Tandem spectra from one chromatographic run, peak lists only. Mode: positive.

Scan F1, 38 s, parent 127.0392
127.037 100
84.960 41
102.970 22
97.008 5
82.034 4

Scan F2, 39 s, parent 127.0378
127.038 100
84.961 20
102.971 16
99.045 9
95.015 7
122.952 7

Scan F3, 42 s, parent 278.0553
136.075 100
116.070 72
150.058 68
104.053 34
133.033 28
260.146 18
261.033 13
262.073 10
117.071 9
91.053 8
278.053 7
137.080 7
213.921 6
221.930 6

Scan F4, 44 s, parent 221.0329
176.107 100
221.035 14
177.103 8
176.058 6
152.050 5
103.056 4
170.098 4
170.970 4
183.028 4
149.000 4
192.996 4
119.074 3
201.102 3
76.042 3

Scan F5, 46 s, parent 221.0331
176.105 100
158.095 18
119.072 14
179.044 11
137.027 9
151.129 9
84.957 9
214.960 9
101.105 8
181.045 8
158.072 8
159.080 8
163.038 7
204.084 7

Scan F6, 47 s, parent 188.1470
145.133 100
128.107 87
86.097 74
169.136 24
163.941 12
131.122 11
79.050 10
114.087 10
146.060 10
172.089 10
117.959 10
123.078 10
135.945 10
141.963 10

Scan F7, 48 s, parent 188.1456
145.133 100
128.106 63
86.096 28
185.066 10
181.956 9
188.147 9
129.111 8
114.054 8
169.133 7
159.002 7
113.966 6
146.133 6
130.083 6
170.057 5

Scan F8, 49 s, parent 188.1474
145.133 100
128.106 93
86.096 45
114.972 13
188.146 9
178.048 9
165.025 6
119.947 6
136.953 6
142.123 6
131.123 5
163.940 5
142.984 5
129.103 5

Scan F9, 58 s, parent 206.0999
188.070 100
146.060 31
189.074 16
118.064 9
144.081 9
159.091 6
132.081 4
143.072 3
147.063 3
170.058 3
115.055 2
206.102 1
130.064 1
142.067 1

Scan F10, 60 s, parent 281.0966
136.061 100
162.040 47
163.042 18
137.062 16
133.030 15
150.057 15
104.055 12
120.063 11
130.055 10
179.013 9
84.963 9
151.068 9
102.057 9
119.035 9

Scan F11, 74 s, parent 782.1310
144.080 100
161.107 99
622.029 31
145.083 15
162.112 15
396.240 7
510.380 6
553.915 5
377.939 5
480.903 5
716.895 5
393.970 5
607.155 5
679.656 5

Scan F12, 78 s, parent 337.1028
337.104 100
178.060 4
221.027 3
234.033 3
199.973 3
265.027 3
293.914 3
300.975 3
318.156 3
190.874 3
273.951 3
173.969 2
120.081 2
166.081 2

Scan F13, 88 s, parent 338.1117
338.112 100
209.012 14
198.974 13
308.037 12
83.022 11
281.089 11
336.230 11
154.918 10
240.901 10
205.019 9
319.697 9
167.090 8
225.010 8
174.983 8

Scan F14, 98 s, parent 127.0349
127.038 100
84.958 69
102.951 13
100.072 11
110.059 9
109.030 8
85.964 7
105.031 5

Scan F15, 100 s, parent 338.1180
327.660 100
163.041 63
274.063 59
127.043 57
140.017 55
177.029 49
174.027 47
90.033 45
192.022 43
294.985 43
110.061 41
171.077 41
207.112 41
329.163 41

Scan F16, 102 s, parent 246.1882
86.096 100
85.026 14
199.176 11
173.015 9
132.101 8
234.052 7
130.063 7
224.262 6
86.056 6
194.040 6
156.102 6
213.024 6
246.190 5
145.057 5

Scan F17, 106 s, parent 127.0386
127.037 100
84.960 82
102.971 13
99.038 6
83.047 5
84.042 5

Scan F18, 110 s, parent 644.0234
531.883 100
431.514 74
631.090 74
320.012 72
355.330 70
576.493 70
213.078 67
344.901 67
204.086 65
244.994 65
265.975 65
431.037 65
465.991 65
529.919 65

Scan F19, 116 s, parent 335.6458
312.138 100
313.207 68
177.063 66
176.070 62
243.117 62
266.108 62
149.010 59
211.091 59
326.138 59
234.115 57
183.085 54
237.024 54
291.134 52
292.110 52

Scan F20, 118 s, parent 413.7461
320.693 100
159.113 34
321.200 22
187.107 21
197.125 13
378.464 12
341.131 11
388.104 11
292.115 11
292.057 10
403.203 10
321.698 10
161.006 9
170.143 9

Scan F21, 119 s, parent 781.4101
187.108 100
781.412 60
355.196 34
199.108 25
141.101 22
367.194 19
356.203 17
439.534 15
171.114 14
181.094 13
553.297 11
528.487 10
427.224 9
535.294 9

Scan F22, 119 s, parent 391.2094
187.109 100
367.195 46
229.118 31
199.108 28
171.116 21
181.096 18
169.099 16
255.143 13
277.160 12
201.127 11
355.200 11
182.102 9
264.133 9
296.158 8

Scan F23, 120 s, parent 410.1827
410.183 100
159.110 12
296.153 10
274.116 10
296.121 9
237.129 8
274.134 8
333.125 8
404.225 8
317.304 7
136.080 7
212.123 7
354.651 7
352.138 6

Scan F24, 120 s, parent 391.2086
187.107 100
199.108 16
367.198 15
201.125 14
229.120 11
181.098 8
355.197 7
169.098 5
278.154 4
313.181 4
391.205 4
270.143 3
171.115 3
369.205 3

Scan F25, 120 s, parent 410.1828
410.183 100
296.129 17
360.669 12
320.695 11
287.123 10
282.874 9
129.104 8
374.664 8
218.089 8
171.003 8
379.157 7
304.141 7
405.715 7
275.121 7

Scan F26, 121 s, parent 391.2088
187.106 100
367.199 30
201.125 25
229.117 23
171.113 22
199.107 18
188.110 17
181.096 11
141.101 6
368.201 6
346.684 5
339.206 5
169.134 5
270.141 4

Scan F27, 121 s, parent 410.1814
410.183 100
388.173 17
274.114 9
339.214 7
351.148 7
374.666 7
370.252 7
375.661 7
213.128 6
157.095 6
312.191 6
239.095 6
265.108 6
154.070 6

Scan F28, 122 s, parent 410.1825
410.187 100
274.110 22
235.090 9
259.903 9
370.884 8
375.865 8
388.175 8
388.679 7
393.145 7
268.054 6
179.102 6
221.034 6
229.114 5
275.116 5

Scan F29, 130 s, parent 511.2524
204.085 100
186.077 56
385.210 39
126.054 35
144.067 22
486.260 15
171.113 15
138.055 13
205.090 11
366.139 10
84.045 9
386.211 9
143.118 9
98.059 7

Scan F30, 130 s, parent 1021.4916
385.211 100
1021.500 46
656.363 44
186.077 21
204.088 17
386.207 17
366.135 16
486.252 14
296.161 12
859.447 12
288.158 12
199.110 10
387.209 10
657.370 10

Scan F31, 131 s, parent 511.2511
204.086 100
385.209 61
186.074 49
126.055 35
386.212 14
144.065 14
366.139 12
138.054 12
486.256 11
171.113 10
288.155 9
168.065 8
205.089 6
187.079 5

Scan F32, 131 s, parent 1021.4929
385.209 100
1021.492 58
656.361 47
186.075 22
657.355 17
386.212 15
486.253 14
199.108 14
204.090 13
288.149 12
366.142 9
126.057 9
588.290 9
168.063 7

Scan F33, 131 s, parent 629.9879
629.983 100
577.308 30
189.086 29
375.213 23
171.078 21
260.123 20
110.072 19
266.155 19
161.096 18
195.088 17
578.318 15
242.113 14
621.305 14
348.170 12

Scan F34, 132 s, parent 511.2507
204.086 100
385.210 86
186.074 51
126.055 50
144.065 41
288.154 29
138.055 26
386.212 17
197.130 16
169.135 15
199.109 14
168.067 13
171.111 13
205.088 12

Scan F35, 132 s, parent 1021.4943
385.208 100
1021.493 88
656.358 73
366.138 32
204.093 22
288.155 21
138.052 19
859.443 19
486.254 16
325.198 13
657.353 12
816.530 12
638.347 11
351.275 11

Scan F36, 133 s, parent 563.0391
293.013 100
294.018 20
291.144 15
311.023 8
275.119 7
295.006 6
363.011 6
200.113 5
171.079 5
475.440 5
197.131 5
543.106 5
292.937 5
435.029 5

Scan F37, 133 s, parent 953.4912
953.500 100
187.107 64
553.297 37
355.196 31
367.195 23
767.400 22
199.107 20
204.086 18
581.293 17
401.208 16
173.130 15
610.015 15
599.302 14
270.144 13

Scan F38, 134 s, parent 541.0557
271.031 100
156.010 42
273.027 15
272.034 11
157.017 9
274.025 7
108.048 6
271.108 6
92.050 4
275.024 4
362.996 4
403.178 4
158.009 4
426.195 4

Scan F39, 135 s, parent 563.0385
293.013 100
311.025 17
294.014 13
272.038 8
271.028 6
291.138 6
295.005 6
156.011 6
418.160 6
292.199 5
401.024 5
337.323 4
121.027 4
206.097 4

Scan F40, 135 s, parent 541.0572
271.033 100
156.009 27
272.036 13
157.012 9
364.008 9
158.007 8
177.979 8
497.201 7
271.109 7
491.593 7
289.110 6
168.076 6
319.011 6
484.018 6

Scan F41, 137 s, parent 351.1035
351.105 100
195.031 13
130.029 6
223.029 6
156.008 5
177.058 5
209.032 4
131.002 4
191.991 4
200.020 4
213.040 4
336.126 4
115.088 4
239.042 4

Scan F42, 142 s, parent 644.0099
215.140 100
644.016 74
641.361 23
413.235 17
201.119 14
642.360 14
469.014 12
530.829 11
642.394 11
229.113 11
448.726 10
186.091 10
641.298 10
199.111 9

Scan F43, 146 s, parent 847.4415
847.442 100
245.113 35
603.331 16
173.129 15
341.149 11
314.207 10
201.125 10
585.329 9
386.215 6
187.148 6
586.342 5
197.127 5
371.200 5
266.146 5

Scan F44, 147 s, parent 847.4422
847.443 100
173.128 31
245.113 31
201.123 21
585.329 18
603.327 12
415.259 10
314.205 9
534.240 7
484.280 7
604.339 6
586.326 6
171.076 5
371.192 5

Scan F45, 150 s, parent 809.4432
809.436 100
215.136 56
383.229 51
367.201 30
199.108 28
581.326 20
171.116 16
349.190 14
201.121 11
366.158 10
384.236 8
595.310 8
466.263 8
328.168 8

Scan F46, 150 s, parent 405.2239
215.139 100
201.124 85
229.124 35
199.100 22
367.183 20
383.236 18
171.115 16
216.140 14
181.099 14
368.200 13
251.752 11
243.947 11
310.102 11
284.129 11

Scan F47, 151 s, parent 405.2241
215.138 100
367.192 34
229.117 33
201.122 22
181.096 17
199.108 17
171.113 14
368.191 10
278.158 10
286.174 10
270.142 8
152.071 8
292.171 8
291.165 8

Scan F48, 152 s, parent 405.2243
215.138 100
367.200 26
229.118 24
201.125 21
199.105 19
171.114 18
291.167 12
368.199 7
102.057 7
169.096 7
181.092 6
270.146 6
279.157 5
346.690 5

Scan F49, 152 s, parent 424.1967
424.200 100
402.179 19
310.148 17
288.131 12
344.141 11
392.408 11
110.908 10
265.108 10
339.227 9
276.112 9
309.180 9
422.169 9
300.969 9
152.013 8

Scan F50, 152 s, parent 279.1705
120.080 100
279.167 60
86.093 34
152.057 18
121.085 13
136.877 12
108.041 10
130.054 10
234.100 10
257.172 10
275.997 10
163.152 10
169.138 10
205.949 10

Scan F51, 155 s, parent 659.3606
273.144 100
659.365 67
187.109 28
159.112 28
374.185 25
274.145 17
375.187 11
199.107 10
286.177 9
387.227 9
466.742 9
275.146 8
243.131 7
449.239 7

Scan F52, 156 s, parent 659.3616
273.142 100
659.366 65
187.108 30
159.111 23
387.232 21
199.108 18
201.121 15
274.149 14
374.192 13
173.092 11
176.092 11
641.341 9
286.170 9
510.264 9

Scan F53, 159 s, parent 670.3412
204.085 100
545.298 34
138.054 26
366.136 22
126.053 18
168.062 17
646.574 14
456.431 13
144.066 13
186.948 13
213.117 13
312.189 13
294.182 12
199.103 12

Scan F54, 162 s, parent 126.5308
84.959 100
91.054 12
109.026 7
97.991 6
84.043 5
86.953 5
102.937 5
110.056 4

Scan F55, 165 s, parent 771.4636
771.464 100
545.301 31
181.098 25
204.084 12
312.189 11
171.112 9
199.106 8
546.292 8
152.108 7
294.173 7
662.672 7
620.715 7
644.206 7
614.114 6

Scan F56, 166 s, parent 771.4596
771.460 100
545.296 43
199.105 36
228.127 13
181.099 13
199.179 13
171.115 11
527.281 11
546.294 11
767.810 11
204.081 9
217.081 9
200.113 9
348.197 8

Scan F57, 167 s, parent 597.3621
215.136 100
597.360 83
425.274 34
183.151 32
252.129 30
216.142 26
383.233 24
355.236 21
173.089 17
270.150 16
103.045 16
426.275 14
350.813 13
253.127 12

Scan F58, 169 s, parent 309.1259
309.126 100
174.057 47
128.053 17
263.124 17
177.101 12
136.076 8
175.067 8
164.050 6
100.039 5
112.022 5
119.050 5
133.086 5
146.061 4
307.194 4

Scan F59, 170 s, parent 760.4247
760.417 100
544.310 83
197.127 45
296.194 45
169.134 31
217.118 27
417.251 18
445.246 18
545.322 17
317.186 13
328.156 12
622.054 12
249.123 12
166.047 11

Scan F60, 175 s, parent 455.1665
332.100 100
333.109 12
164.071 11
172.085 7
228.077 4
140.070 4
453.157 4
136.074 4
377.887 4
360.044 3
165.068 3
312.230 3
313.194 3
86.093 3

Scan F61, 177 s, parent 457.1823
332.099 100
333.102 19
164.071 13
314.089 9
457.185 7
228.075 5
136.077 4
271.084 4
272.078 3
334.104 3
172.091 2
243.088 2
315.095 2
186.065 2

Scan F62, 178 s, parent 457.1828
332.098 100
164.070 17
333.098 15
314.086 12
457.178 10
228.076 4
334.105 4
136.080 3
455.227 3
369.141 3
130.049 3
394.070 3
154.020 3
165.065 3

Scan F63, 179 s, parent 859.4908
859.489 100
643.388 54
197.125 34
298.173 32
512.314 24
217.118 22
348.193 19
644.381 19
169.134 18
681.068 17
296.197 16
320.194 15
199.113 15
625.362 14

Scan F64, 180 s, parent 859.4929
859.494 100
197.126 19
169.132 17
643.382 17
296.196 16
219.151 11
247.145 10
217.118 9
348.191 8
644.384 8
285.126 7
397.245 7
544.324 7
516.317 6

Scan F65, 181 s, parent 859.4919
859.494 100
197.129 37
219.150 31
296.198 31
169.134 30
217.117 28
643.380 25
512.299 18
544.316 17
348.193 12
625.372 11
644.387 9
395.262 9
542.336 8

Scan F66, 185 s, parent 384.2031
384.202 100
260.125 99
261.127 26
201.110 19
133.091 14
335.872 12
350.779 12
296.159 11
347.185 11
187.097 11
86.098 10
382.212 10
84.087 10
213.122 9

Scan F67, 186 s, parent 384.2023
260.127 100
384.202 62
201.113 24
261.135 18
361.018 10
140.067 8
215.126 8
166.997 8
262.117 7
198.100 7
294.987 6
177.032 6
261.038 6
319.394 6

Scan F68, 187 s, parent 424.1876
180.102 100
303.172 81
301.158 48
300.131 20
181.099 19
104.060 16
302.154 16
124.079 15
291.174 13
338.911 13
377.037 12
374.992 11
198.012 11
302.118 10

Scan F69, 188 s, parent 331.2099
331.210 100
149.059 22
329.187 10
266.121 6
163.119 5
171.124 5
313.014 5
84.959 5
309.062 5
157.077 4
122.051 4
249.100 4
209.119 4
292.982 4

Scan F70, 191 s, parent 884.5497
884.549 100
181.096 18
658.382 18
294.188 14
199.109 12
545.305 11
659.356 10
171.109 9
641.347 9
538.363 8
172.110 8
183.107 7
187.139 7
644.098 7

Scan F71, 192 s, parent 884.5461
884.547 100
658.379 49
294.182 24
426.237 22
659.386 22
171.112 17
641.358 13
407.263 11
215.136 10
330.175 9
329.177 9
538.368 9
640.363 9
312.192 8

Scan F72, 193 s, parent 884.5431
884.548 100
658.382 42
199.106 18
329.182 12
294.184 10
426.236 10
312.192 8
215.136 8
171.113 8
227.179 7
199.179 7
659.380 7
520.366 7
442.268 6

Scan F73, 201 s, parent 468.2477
344.172 100
468.249 84
466.235 62
211.123 24
343.160 23
345.177 22
285.156 21
197.110 13
269.128 10
271.150 9
465.948 8
413.124 8
133.063 8
244.133 8

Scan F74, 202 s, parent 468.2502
468.249 100
344.172 82
285.161 29
345.173 24
466.233 19
343.168 15
211.127 11
271.146 8
225.133 7
140.072 7
226.143 6
223.130 5
266.158 5
269.135 5

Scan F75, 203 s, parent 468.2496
344.170 100
468.250 60
285.158 21
345.177 15
466.229 12
286.162 11
284.154 9
271.143 8
270.138 6
283.138 6
356.140 5
177.051 5
211.125 5
122.055 4

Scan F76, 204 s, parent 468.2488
344.175 100
468.248 51
285.158 25
466.240 21
225.141 20
343.166 15
345.180 13
271.143 12
286.160 9
269.128 9
257.124 9
299.178 8
346.174 8
325.151 7

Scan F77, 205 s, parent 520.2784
520.273 100
500.990 16
301.148 16
204.086 15
229.157 14
168.052 12
242.082 12
361.028 12
85.027 10
180.099 10
471.120 10
476.932 10
379.148 9
488.190 9

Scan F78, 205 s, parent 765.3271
519.199 100
520.193 27
763.315 15
343.166 10
521.212 6
622.053 6
366.135 6
302.161 5
314.166 5
257.938 5
721.189 5
245.136 5
251.085 5
385.179 5

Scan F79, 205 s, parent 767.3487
519.197 100
767.346 47
765.330 38
520.199 32
344.171 13
385.168 10
521.210 10
642.279 10
501.195 9
764.312 7
343.166 7
164.068 6
180.099 6
519.144 5

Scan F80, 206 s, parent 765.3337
519.196 100
765.339 77
520.196 33
343.168 21
763.318 19
640.257 11
385.174 9
641.256 9
387.183 8
164.073 7
374.198 6
642.253 6
473.207 5
484.073 5

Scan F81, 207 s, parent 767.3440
519.196 100
765.333 65
767.350 59
520.199 23
343.167 19
521.205 8
764.314 8
763.333 7
519.083 6
211.123 6
627.712 6
641.266 5
205.091 5
385.181 5

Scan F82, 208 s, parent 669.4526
330.199 100
669.456 67
86.095 29
199.181 21
227.177 21
331.210 20
622.028 19
132.102 14
505.099 13
233.144 12
666.327 11
171.110 10
418.229 10
330.138 10

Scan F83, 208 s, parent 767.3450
519.199 100
765.338 49
520.199 40
767.344 30
343.165 22
643.285 13
521.200 10
501.197 9
642.257 9
385.181 9
519.137 8
164.066 8
223.065 8
410.189 8

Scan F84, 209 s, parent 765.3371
519.197 100
520.198 30
765.337 26
343.165 22
641.259 9
344.176 8
207.034 6
501.190 6
591.027 6
273.725 6
598.579 5
257.132 5
636.597 5
670.826 5

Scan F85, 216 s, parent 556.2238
180.102 100
301.155 79
302.155 12
433.152 9
136.113 8
299.143 7
547.836 7
179.018 7
258.072 7
181.105 6
215.140 6
519.378 6
214.062 6
214.882 6

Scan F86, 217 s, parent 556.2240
180.103 100
301.154 100
303.168 24
302.152 23
161.108 16
208.115 14
120.087 12
124.068 12
324.173 12
317.133 11
328.055 11
182.107 10
281.100 10
451.223 10

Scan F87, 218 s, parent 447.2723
447.273 100
445.229 5
402.051 4
387.110 4
405.184 3
169.100 3
180.099 3
373.137 3
298.231 3
413.185 3
445.300 3
313.129 3
317.210 3
161.129 2

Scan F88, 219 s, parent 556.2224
303.171 100
180.101 84
301.157 82
302.160 11
122.059 9
304.179 7
138.092 5
181.106 5
302.126 5
135.119 4
124.077 4
156.008 4
525.426 4
178.087 4

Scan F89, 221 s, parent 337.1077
337.103 100
324.141 11
231.787 5
287.147 4
323.116 4
313.215 4
312.053 4
332.219 4
301.223 4
335.133 4
208.988 4
110.057 3
234.098 3
236.124 3

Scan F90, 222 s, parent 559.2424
180.101 100
303.172 72
124.074 14
181.107 12
304.169 10
303.135 6
122.025 5
190.950 4
433.153 4
138.099 3
494.481 3
259.111 3
305.883 3
347.115 3

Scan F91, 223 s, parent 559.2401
180.102 100
303.168 89
124.077 12
181.106 12
304.169 11
421.133 9
120.080 7
307.946 6
263.989 6
378.865 6
357.250 6
185.159 6
235.113 6
296.143 6

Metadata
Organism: Homo sapiens
MS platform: impact
Preparation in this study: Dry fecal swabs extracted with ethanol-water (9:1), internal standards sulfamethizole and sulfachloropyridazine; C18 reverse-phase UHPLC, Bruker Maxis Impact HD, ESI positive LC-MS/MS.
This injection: time: day 0; extract: ethanol-water (9:1); method: C18 reverse phase, ESI positive, Maxis Impact HD; material: feces; clinical group: healthy
Title: Malawi Legume Study
Accession: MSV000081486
